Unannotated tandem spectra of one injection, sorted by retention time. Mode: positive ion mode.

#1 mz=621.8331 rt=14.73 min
#m/z (Th)	I(rel)
300.291	102
301.293	33
322.272	1000
323.275	212

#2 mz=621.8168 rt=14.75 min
#m/z (Th)	I(rel)
300.291	151
301.293	22
322.272	1000
323.275	203
324.277	29

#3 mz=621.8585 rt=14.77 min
#m/z (Th)	I(rel)
300.290	153
301.293	53
322.272	1000
323.275	207
581.021	20

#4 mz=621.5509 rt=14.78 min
#m/z (Th)	I(rel)
300.291	141
321.239	50
322.272	1000
323.276	270

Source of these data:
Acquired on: maXis 4G
This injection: method: SPL-MS2; run type: blank
Dataset: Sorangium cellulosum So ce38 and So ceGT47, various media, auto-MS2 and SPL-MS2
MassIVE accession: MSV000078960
